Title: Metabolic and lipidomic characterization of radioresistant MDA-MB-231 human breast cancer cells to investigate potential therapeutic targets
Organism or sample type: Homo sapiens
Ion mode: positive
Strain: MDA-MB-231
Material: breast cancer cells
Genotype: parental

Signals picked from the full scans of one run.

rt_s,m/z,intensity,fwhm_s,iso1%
5,762.8,2.6e4,3,38
5,706.5,2.0e4,4,-
5,612.1,1.9e4,5,-
5,1058.1,1.7e4,2,-
5,718.6,2.0e4,1,-
5,746.2,2.0e4,1,-
5,1033.9,1.9e4,1,-
5,795.6,2.2e4,3,-
5,686.2,1.9e4,6,-
5,522.5,1.7e4,8,-
5,1039.5,1.6e4,2,-
5,687.9,1.6e4,5,-
5,754.6,1.6e4,3,-
5,768.5,2.5e4,5,-
5,531.9,2.3e4,2,-
5,830.8,1.8e4,4,-
5,812.8,1.8e4,3,-
5,800.0,2.6e4,3,-
5,592.8,2.3e4,6,-
5,703.4,2.2e4,5,-
5,1168.1,2.1e4,3,-
5,809.8,1.9e4,2,-
5,1007.3,1.7e4,1,-
5,628.1,1.7e4,2,-
5,785.2,3.1e4,4,-
6,815.2,2.8e4,2,-
6,704.6,2.0e4,4,47
6,747.5,1.8e4,7,-
6,564.3,2.1e4,1,-
6,796.3,1.9e4,3,-
6,702.5,1.8e4,3,-
6,799.7,1.7e4,3,-
6,609.7,2.1e4,2,-
6,774.7,1.8e4,1,-
6,562.7,1.7e4,2,-
6,1169.4,2.1e4,4,-
6,610.3,1.9e4,1,-
6,778.4,1.8e4,2,-
6,815.8,1.7e4,4,-
6,823.9,1.6e4,3,-
6,768.7,2.2e4,1,-
6,920.8,1.9e4,1,-
6,797.5,1.7e4,2,-
6,718.8,1.6e4,4,-
6,610.2,2.7e4,4,-
6,776.6,2.1e4,2,-
6,746.5,3.2e4,7,-
6,564.1,2.7e4,5,50
6,776.1,2.3e4,4,-
6,1043.7,1.8e4,2,60
7,1035.6,2.5e4,3,-
7,686.1,2.0e4,7,-
7,1014.3,2.4e4,4,-
7,522.9,1.7e4,3,-
7,1034.9,1.7e4,1,-
7,625.1,1.8e4,3,-
8,896.0,2.4e4,1,-
8,808.8,2.0e4,2,-
8,718.2,1.7e4,3,-
8,804.5,2.7e4,2,-
8,598.6,1.8e4,6,-
8,832.0,1.8e4,1,-
8,564.4,1.6e4,2,-
8,685.1,1.6e4,3,-
8,1170.5,1.7e4,3,-
8,792.9,1.7e4,1,-
8,825.4,1.6e4,4,-
8,1010.2,3.0e4,1,-
9,759.1,2.9e4,2,-
9,614.8,1.6e4,5,-
9,684.1,2.3e4,4,-
9,593.0,1.8e4,5,-
9,790.1,1.8e4,2,-
9,777.3,1.6e4,5,-
9,800.3,3.1e4,3,-
9,734.8,2.4e4,1,-
9,1168.3,2.4e4,7,82
9,1037.0,2.3e4,3,-
9,824.6,1.8e4,2,-
9,675.9,1.7e4,1,-
9,609.0,2.5e4,5,-
9,796.6,2.1e4,2,-
9,834.6,2.0e4,3,-
9,523.3,2.1e4,2,-
9,577.7,1.9e4,3,-
9,522.5,1.8e4,4,-
9,766.4,1.6e4,2,-
9,626.1,1.6e4,8,-
9,592.8,2.5e4,6,-
9,986.3,1.9e4,5,-
9,600.8,1.7e4,6,-
9,612.0,1.8e4,4,-
9,1056.7,1.7e4,1,-
9,1034.0,1.6e4,6,-
10,759.1,3.3e4,3,-
10,809.3,3.0e4,1,64
10,817.8,2.3e4,1,-
10,1070.7,1.8e4,2,-
10,611.6,1.7e4,1,-
10,522.9,1.7e4,4,-
10,1070.1,1.7e4,3,76
10,944.1,1.7e4,8,94
10,1172.9,1.6e4,1,-
10,670.8,2.0e4,2,-
10,812.6,1.9e4,7,-
10,616.9,1.7e4,1,-
10,813.4,1.7e4,2,-
10,686.2,1.7e4,4,-
10,706.5,2.4e4,8,-
10,782.3,2.1e4,2,-
10,770.6,1.8e4,1,-
10,625.1,1.8e4,3,-
10,748.4,1.7e4,1,-
10,784.0,1.7e4,3,-
10,719.6,1.6e4,5,-
10,813.7,2.3e4,1,-
10,986.5,2.0e4,8,-
10,1008.4,1.7e4,8,-
10,565.2,1.7e4,6,-
10,575.8,1.7e4,6,-
10,606.8,1.6e4,2,-
10,595.6,3.4e4,1,-
10,585.1,2.6e4,2,-
10,685.2,2.3e4,6,-
10,832.9,2.3e4,12,-
10,895.7,2.2e4,1,-
10,1014.7,2.1e4,3,-
10,841.0,1.9e4,6,-
10,625.4,1.8e4,6,-
10,641.2,1.7e4,9,-
10,746.6,3.3e4,2,-
10,758.3,3.2e4,1,-
10,718.4,2.9e4,5,-
10,744.7,1.7e4,2,-
10,835.9,1.6e4,1,-
10,985.0,2.1e4,2,-
10,796.9,2.0e4,6,-
10,774.5,2.0e4,4,-
10,824.9,1.8e4,4,-
10,810.8,1.8e4,2,-
10,734.4,3.1e4,4,59
10,798.5,2.4e4,4,-
10,578.4,2.2e4,1,-
10,1169.2,2.0e4,6,-
10,736.7,1.7e4,2,-
11,733.9,2.2e4,1,-
11,1086.3,1.6e4,6,-
11,734.6,3.2e4,3,-
11,985.4,2.9e4,3,-
11,719.9,2.7e4,2,-
11,703.4,2.4e4,3,-
11,612.5,2.1e4,4,-
11,811.5,1.8e4,6,-
11,754.5,1.7e4,7,-
11,585.1,2.5e4,8,-
11,1014.4,2.5e4,5,60
11,791.0,2.1e4,5,-
11,809.3,2.0e4,9,-
11,608.0,1.7e4,8,-
11,750.4,1.7e4,2,-
11,1169.7,1.7e4,2,-
11,828.3,1.6e4,2,-
11,608.7,2.2e4,1,-
11,627.0,2.0e4,5,-
11,772.6,1.7e4,7,-
11,792.5,1.7e4,3,-
11,768.0,1.7e4,2,-
11,594.3,3.1e4,11,-
11,564.1,2.5e4,9,-
11,814.6,2.4e4,5,-
11,600.6,2.1e4,5,-
11,504.6,2.0e4,5,-
11,806.3,2.0e4,6,-
11,752.3,1.8e4,4,-
11,616.2,1.7e4,4,-
11,733.5,3.3e4,5,-
11,817.0,2.9e4,5,-
11,1169.4,2.2e4,7,-
11,706.7,1.8e4,4,-
11,838.5,1.6e4,2,-
11,849.7,1.6e4,1,-
11,821.1,2.9e4,3,43
11,832.0,2.4e4,7,-
11,1032.9,2.0e4,2,-
11,564.6,1.9e4,1,-
11,537.2,1.9e4,8,-
11,563.8,1.8e4,1,-
11,1071.9,1.7e4,3,-
11,1040.0,1.6e4,7,-
12,762.5,3.1e4,5,-
12,576.2,2.3e4,9,-
12,814.8,2.1e4,1,-
12,833.8,1.9e4,7,-
12,744.4,1.9e4,7,59
12,825.2,1.7e4,2,-
12,610.3,2.6e4,2,-
12,810.5,2.5e4,9,-
12,719.5,2.2e4,3,-
12,983.5,2.1e4,1,-
12,596.1,2.1e4,5,-
